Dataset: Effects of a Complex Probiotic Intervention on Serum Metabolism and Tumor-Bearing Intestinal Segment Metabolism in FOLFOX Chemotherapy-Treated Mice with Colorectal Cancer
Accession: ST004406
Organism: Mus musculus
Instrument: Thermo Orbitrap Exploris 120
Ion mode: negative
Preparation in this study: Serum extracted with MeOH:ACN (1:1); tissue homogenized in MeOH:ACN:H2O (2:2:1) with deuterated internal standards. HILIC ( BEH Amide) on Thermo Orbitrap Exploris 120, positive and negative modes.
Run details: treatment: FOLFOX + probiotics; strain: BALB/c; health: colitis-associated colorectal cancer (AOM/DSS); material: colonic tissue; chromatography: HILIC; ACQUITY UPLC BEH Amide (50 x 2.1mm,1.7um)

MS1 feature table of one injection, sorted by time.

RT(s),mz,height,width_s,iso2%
163,309.006,2.8e5,4,-
163,395.062,2.1e5,3,-
163,470.035,2.0e5,4,-
163,448.043,1.8e5,4,-
163,340.070,1.8e5,3,-
163,308.055,1.7e5,9,-
163,100.040,1.7e5,3,-
163,477.063,1.7e5,3,-
163,391.008,1.6e5,4,-
163,369.119,1.6e5,4,-
163,358.116,1.5e5,3,-
163,188.036,1.3e5,3,-
163,375.032,1.3e5,4,-
163,248.994,1.3e5,3,-
164,328.106,9.0e5,3,-
164,215.032,4.7e5,4,-
164,155.001,4.5e5,37,-
164,239.076,4.0e5,15,-
164,443.114,2.1e5,6,-
164,343.099,2.0e5,5,-
164,259.012,1.8e5,4,-
164,357.107,1.8e5,3,-
164,212.067,1.6e5,7,-
164,404.009,1.4e5,4,-
164,284.061,1.3e5,5,-
165,244.066,8.1e5,7,-
165,211.001,6.7e5,3,-
165,258.145,4.9e5,3,-
165,173.092,3.0e5,3,-
165,235.973,2.5e5,11,-
165,234.975,2.2e5,15,-
165,223.019,1.6e5,8,-
165,206.974,1.5e5,6,-
165,220.995,1.4e5,14,-
165,283.028,6.2e5,7,15
165,187.108,5.9e5,3,-
165,299.005,5.7e5,7,-
165,359.013,5.0e5,7,13
165,203.999,4.9e5,7,-
165,343.036,2.8e5,7,-
165,174.992,2.7e5,8,-
165,309.111,2.4e5,3,-
165,267.098,1.9e5,3,-
165,116.928,1.7e5,7,-
165,374.991,1.7e5,7,-
165,441.016,1.6e5,2,-
165,286.002,1.6e5,6,-
166,167.020,3.7e5,7,-
167,266.018,1.3e6,3,-
167,137.035,5.3e5,3,-
167,203.103,4.4e5,3,-
167,427.125,1.3e5,3,-
167,89.026,1.3e5,3,-
167,242.077,1.2e5,14,-
167,403.101,1.0e6,7,-
167,316.033,4.5e5,7,-
167,433.069,2.7e5,7,-
167,387.106,1.8e5,5,-
167,158.045,1.7e5,20,-
167,351.096,1.3e5,5,-
167,134.894,1.3e5,14,-
168,306.085,6.3e5,3,-
168,1019.081,3.0e5,4,-
168,1010.596,2.9e5,4,-
168,1074.102,2.5e5,4,-
168,948.089,2.3e5,4,-
168,326.995,1.7e5,5,-
168,199.072,1.6e5,3,-
168,298.023,1.6e5,6,-
168,367.091,1.5e5,5,-
168,297.242,1.4e5,69,-
168,1145.095,1.4e5,3,-
169,1186.627,1.4e6,3,-
169,999.607,1.3e6,3,29
169,79.957,1.2e6,4,-
169,1124.621,1.1e6,3,46
169,812.085,1.1e6,3,26
169,125.006,9.0e5,4,-
169,374.035,7.8e5,5,-
169,338.011,6.7e5,4,-
169,125.004,4.4e5,4,-
169,83.231,3.4e5,4,-
169,97.122,3.4e5,3,-
169,88.004,3.1e5,19,-
169,886.080,3.1e5,4,-
169,1197.616,2.3e5,3,-
169,503.041,1.8e5,4,-
169,111.013,1.7e5,3,-
169,211.039,1.6e5,4,-
169,886.581,1.5e5,4,-
169,185.021,9.2e5,3,-
169,1135.110,4.6e5,4,57
169,1072.603,3.6e5,4,-
169,1135.611,2.9e5,4,-
169,1018.082,2.4e5,4,-
169,893.068,2.3e5,4,-
169,227.128,2.2e5,4,-
169,894.067,2.2e5,4,-
169,628.056,2.2e5,5,-
169,1073.104,2.1e5,4,-
169,1019.583,1.6e5,3,-
169,1081.090,1.5e5,3,-
169,1018.583,1.5e5,3,-
170,181.028,8.3e5,4,-
170,947.589,5.0e5,4,-
170,1011.094,4.3e5,4,-
170,74.024,3.2e5,5,-
170,956.575,2.8e5,3,-
170,1143.097,2.4e5,4,-
170,205.064,2.2e5,3,-
170,1148.095,2.1e5,5,-
170,166.029,2.0e5,3,-
170,1162.074,1.9e5,5,-
170,1155.080,1.7e5,3,-
170,206.030,1.4e5,16,-
170,291.042,1.4e5,3,-
170,823.076,1.2e5,3,-
171,771.057,1.1e6,5,35
171,98.024,8.3e5,14,-
171,896.071,7.3e5,4,44
171,787.030,6.4e5,5,35
171,912.045,5.1e5,6,-
171,305.248,4.7e5,81,-
171,304.069,3.3e5,4,-
171,1022.085,2.8e5,4,-
171,116.035,2.7e5,5,-
171,331.263,2.3e5,82,-
171,914.042,2.2e5,3,-
171,293.067,1.8e5,3,-
171,1030.070,1.5e5,4,-
171,521.033,1.5e6,5,19
171,364.090,1.5e6,9,4
171,646.045,1.0e6,4,28
171,327.232,8.7e5,63,-
171,662.016,7.3e5,4,30
171,242.051,6.8e5,5,-
171,187.002,3.0e5,5,-
171,427.125,2.3e5,3,-
171,934.024,2.1e5,3,-
171,367.104,1.7e5,3,-
171,447.127,1.6e5,3,-
171,307.263,1.4e5,72,-
171,1059.038,1.4e5,3,-
171,307.045,1.4e5,5,-
171,1043.063,1.4e5,3,-
172,396.004,1.5e6,5,28
172,537.004,1.1e6,5,24
172,411.981,1.1e6,5,14
172,331.011,8.2e5,6,-
172,320.061,7.6e5,3,-
172,346.989,6.9e5,5,-
172,227.960,6.3e5,3,-
172,302.051,4.0e5,3,-
172,308.097,3.9e5,3,-
172,400.032,3.7e5,3,-
172,683.995,3.7e5,3,-
172,809.010,3.6e5,4,-
172,793.036,2.8e5,4,-
172,385.222,2.4e5,2,-
172,322.113,2.1e5,3,-
172,668.025,2.1e5,3,-
172,472.235,2.1e5,4,-
172,918.050,2.0e5,3,-
172,811.005,1.6e5,3,-
172,685.990,1.4e5,3,-
173,275.031,7.3e5,3,-
173,258.082,6.5e5,4,-
173,558.981,5.8e5,4,26
173,368.117,5.5e5,4,-
173,274.060,4.9e5,3,-
173,333.986,4.5e5,4,-
173,543.001,3.4e5,4,44
173,260.022,3.2e5,5,-
173,198.074,3.1e5,3,-
173,291.005,3.0e5,3,-
173,335.039,3.0e5,3,-
173,416.010,2.9e5,3,-
173,323.076,2.7e5,5,-
173,574.954,2.6e5,4,-
173,286.023,2.4e5,3,-
173,351.016,2.4e5,3,-
173,221.983,2.1e5,7,-
173,705.974,2.0e5,3,-
173,210.038,1.9e5,3,-
173,270.046,1.8e5,3,-
173,213.012,1.8e5,3,-
173,830.988,1.5e5,4,-
173,699.968,1.5e5,3,-
173,312.086,1.4e5,3,-
173,271.967,1.4e5,5,-
173,306.251,1.3e5,48,-
173,721.949,1.3e5,3,-
173,281.995,1.1e6,8,-
173,217.082,9.7e5,3,-
173,206.010,6.6e5,7,-
173,209.948,6.4e5,4,-
173,417.999,5.3e5,5,-
173,433.973,4.7e5,5,-
173,349.963,3.0e5,5,-
173,428.990,2.9e5,5,-
173,543.012,2.7e5,4,-
173,413.014,2.3e5,5,-
173,493.983,2.2e5,5,-
173,478.007,2.1e5,4,-
173,267.019,1.9e5,6,-
173,268.015,1.8e5,7,-
173,580.970,1.6e5,4,-
173,496.956,1.5e5,4,-
173,535.143,1.3e5,5,-
173,444.965,1.3e5,3,-
173,353.005,1.3e5,4,-
174,363.997,3.4e5,5,-
174,348.021,3.0e5,5,-
174,267.145,2.8e5,7,-
174,284.970,2.5e5,5,-
174,268.993,2.2e5,5,-
174,174.992,2.1e5,9,-
174,262.085,2.0e5,3,-
174,329.027,1.9e5,5,-
174,288.119,1.6e5,3,-
174,355.980,1.6e5,5,-
174,116.928,1.3e5,9,-
175,224.958,4.8e5,5,-
175,325.088,2.8e5,8,-
175,139.026,2.6e5,7,-
175,163.039,2.3e5,3,-
175,490.032,2.0e5,3,-
175,306.096,1.8e5,4,-
175,485.049,1.5e5,3,-
175,210.980,1.5e5,4,-
175,262.069,1.1e6,3,-
175,327.062,8.7e5,3,-
175,167.020,6.9e5,7,-
175,343.036,6.7e5,3,13
175,322.077,5.6e5,3,-
175,278.043,4.7e5,3,-
175,265.043,4.3e5,3,-
175,338.055,4.3e5,3,-
175,429.135,4.1e5,3,-
175,387.070,3.3e5,3,-
175,473.124,2.6e5,4,-
175,218.022,2.4e5,3,-
175,383.121,2.4e5,3,-
175,281.017,2.2e5,3,-
175,315.079,2.2e5,5,-
175,403.048,2.2e5,3,-
175,425.039,2.0e5,3,-
175,267.009,1.8e5,4,-
175,202.048,1.5e5,3,-
175,409.065,1.5e5,3,-
175,420.057,1.5e5,3,-
175,220.007,1.4e5,4,-
175,277.216,1.4e5,59,-
175,329.248,1.3e5,69,-
175,459.108,1.3e5,3,-
176,283.028,4.1e5,5,-
176,443.114,3.4e5,6,-
176,359.013,3.2e5,5,-
176,203.999,3.0e5,5,-
176,381.006,1.6e5,3,-
177,219.977,5.3e5,6,-
177,142.020,2.1e5,15,-
177,299.072,1.7e5,7,-
177,247.093,1.4e6,3,-
177,238.049,1.1e6,3,-
177,236.004,1.1e6,8,-
177,244.129,5.5e5,3,-
177,243.061,3.8e5,3,-
177,173.093,3.5e5,3,-
177,283.077,3.4e5,7,-
177,173.056,1.8e5,4,-
177,275.053,1.7e5,7,-
177,203.067,1.4e5,4,-
177,316.088,1.3e5,3,-
178,272.044,7.3e5,3,-
178,226.996,4.6e5,7,-
178,253.030,4.3e5,7,-
178,215.128,4.2e5,3,-
178,158.118,3.9e5,3,-
178,173.008,3.7e5,11,-
178,196.060,3.5e5,3,-
178,143.991,3.1e5,5,-
178,236.051,3.1e5,5,-
178,224.067,2.8e5,5,-
178,354.045,2.5e5,3,-
178,199.072,2.3e5,3,-
178,328.235,2.0e5,47,-
178,142.998,1.9e5,10,-
178,229.082,1.7e5,7,-
178,228.993,1.7e5,6,-
178,133.014,1.6e5,4,-
178,128.071,1.5e5,3,-
178,240.035,1.4e5,7,-
178,132.030,1.4e5,5,-
178,245.077,1.4e5,4,-
178,215.067,1.2e5,4,-
179,72.993,4.6e5,6,-
179,360.106,3.0e5,3,-
179,278.928,2.7e5,2,-
179,452.021,1.9e5,2,-
179,125.900,1.7e5,60,-
179,370.021,1.4e5,3,-
179,75.008,9.3e5,11,-
179,162.939,7.2e5,3,-
179,381.044,4.0e5,3,-
179,119.034,3.3e5,3,-
179,154.947,1.4e5,4,-
179,165.019,1.3e5,11,-
180,155.020,1.0e6,3,-
180,171.077,9.5e5,5,-
180,350.868,8.7e5,3,-
180,208.072,7.6e5,3,-
180,154.036,6.7e5,9,-
180,134.047,5.4e5,3,-
180,307.122,5.4e5,3,-
180,99.008,4.3e5,10,-
180,314.979,2.2e5,8,-
180,215.007,2.1e5,2,-
180,189.066,1.8e5,2,-
181,214.048,9.6e5,5,-
181,407.985,5.1e5,3,-
181,505.962,4.6e5,3,-
181,299.003,3.7e5,13,-
181,278.087,2.7e5,3,-
181,252.065,2.7e5,3,-
181,214.011,2.3e5,4,-
181,262.092,2.3e5,5,-
181,148.040,2.1e5,8,-
181,336.970,6.0e5,5,-
181,187.001,5.5e5,5,-
181,396.978,4.8e5,6,-
181,494.955,4.7e5,5,31
181,238.993,3.0e5,5,-
181,853.742,2.9e5,3,-
181,510.932,2.8e5,5,-
181,453.895,2.8e5,5,-
181,412.955,2.8e5,8,-
181,706.775,2.6e5,5,-
181,837.747,2.4e5,4,-
181,228.063,2.3e5,5,-
181,246.020,2.1e5,5,-
181,1020.676,1.6e5,3,-
181,401.208,1.6e5,5,-
181,672.792,1.4e5,3,-
181,594.929,1.2e5,2,-
181,381.239,1.2e5,5,-
182,982.729,1.5e6,3,-
182,604.863,1.5e6,4,39
182,454.917,1.4e6,3,-
182,980.739,1.3e6,3,-
182,737.787,1.2e6,4,-
182,736.792,1.1e6,3,-
182,552.894,1.1e6,3,-
182,550.875,1.0e6,7,54
182,452.899,9.7e5,5,-
182,434.946,9.4e5,4,-
182,835.762,8.5e5,3,-
182,356.939,8.4e5,3,-
182,834.768,8.3e5,4,-
182,1080.707,8.2e5,3,-
182,735.797,8.1e5,3,-
182,436.904,7.7e5,4,-
182,886.747,7.4e5,3,-
182,953.708,7.1e5,3,-
182,787.772,6.9e5,4,-
182,940.804,6.3e5,3,-
182,788.767,6.2e5,5,-
182,903.726,6.1e5,3,-
182,1078.715,6.1e5,3,-
182,1002.696,6.1e5,3,66
182,338.928,6.0e5,4,-
182,952.713,5.9e5,3,-
182,1001.702,5.7e5,3,-
182,885.747,5.5e5,4,-
182,532.922,5.1e5,4,-
182,1051.685,5.1e5,3,-
182,855.731,5.0e5,4,-
182,942.804,4.9e5,3,-
182,71.875,4.7e5,3,-
182,1120.645,4.7e5,3,71
182,737.294,4.6e5,3,-
182,534.881,4.5e5,3,-
182,1050.692,4.4e5,3,-
182,1100.674,4.2e5,3,65
182,902.730,3.9e5,3,-
182,805.748,3.8e5,4,-
182,836.264,3.7e5,3,-
182,933.742,3.6e5,3,-
182,738.285,3.5e5,3,-
182,833.774,3.5e5,3,-
182,688.306,3.5e5,4,-
182,932.749,3.3e5,3,-
182,786.279,3.3e5,3,-
182,438.902,3.2e5,3,-
182,840.751,3.2e5,4,-
182,955.693,3.1e5,5,-
182,736.298,3.1e5,3,-
182,1003.198,2.9e5,3,66
182,630.899,2.9e5,4,-
182,835.270,2.8e5,3,-
